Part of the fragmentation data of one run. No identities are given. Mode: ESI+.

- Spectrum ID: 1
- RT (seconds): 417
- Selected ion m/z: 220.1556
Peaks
    x=61.0114, rel_int=107
    x=72.9376, rel_int=58
    x=79.0216, rel_int=91
    x=90.9480, rel_int=63
    x=111.0914, rel_int=56
    x=134.9560, rel_int=771
    x=150.9510, rel_int=1000
    x=152.9666, rel_int=670
    x=162.1023, rel_int=41
    x=168.9615, rel_int=523
    x=177.1130, rel_int=52
    x=178.9458, rel_int=465
    x=196.9564, rel_int=857
    x=220.1556, rel_int=114

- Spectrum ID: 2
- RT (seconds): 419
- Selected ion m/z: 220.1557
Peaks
    x=61.0113, rel_int=114
    x=72.9376, rel_int=58
    x=79.0216, rel_int=81
    x=89.9401, rel_int=54
    x=90.9480, rel_int=57
    x=111.0915, rel_int=73
    x=134.9560, rel_int=648
    x=150.9510, rel_int=1000
    x=152.9666, rel_int=759
    x=168.9615, rel_int=472
    x=177.1135, rel_int=60
    x=178.9456, rel_int=467
    x=196.9563, rel_int=847
    x=220.1556, rel_int=107

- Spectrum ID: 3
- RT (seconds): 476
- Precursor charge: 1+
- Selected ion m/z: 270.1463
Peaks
    x=110.0714, rel_int=159
    x=122.0710, rel_int=93
    x=136.0872, rel_int=150
    x=147.0664, rel_int=119
    x=149.0822, rel_int=188
    x=161.0812, rel_int=99
    x=163.0982, rel_int=91
    x=187.0979, rel_int=178
    x=188.0931, rel_int=217
    x=228.1241, rel_int=118
    x=229.1204, rel_int=221
    x=230.1272, rel_int=116
    x=253.1196, rel_int=86
    x=270.1469, rel_int=1000

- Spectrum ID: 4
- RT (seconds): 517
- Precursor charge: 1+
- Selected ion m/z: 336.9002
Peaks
    x=84.9892, rel_int=73
    x=92.0109, rel_int=66
    x=195.8760, rel_int=145
    x=213.8856, rel_int=258
    x=225.8642, rel_int=131
    x=225.8856, rel_int=1000
    x=236.8800, rel_int=96
    x=243.8966, rel_int=110
    x=265.8675, rel_int=71
    x=308.0309, rel_int=88
    x=313.8826, rel_int=517

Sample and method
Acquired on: LTQ Orbitrap
Preparation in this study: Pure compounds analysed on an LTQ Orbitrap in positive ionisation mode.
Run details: run type: standard; method: LTQ Orbitrap, positive mode; material: pure plant-derived natural compound
Study: MSMS-Chooser-[PF021361-STds]
Keywords: Natural Products, Plant isolated compounds, Pure compounds
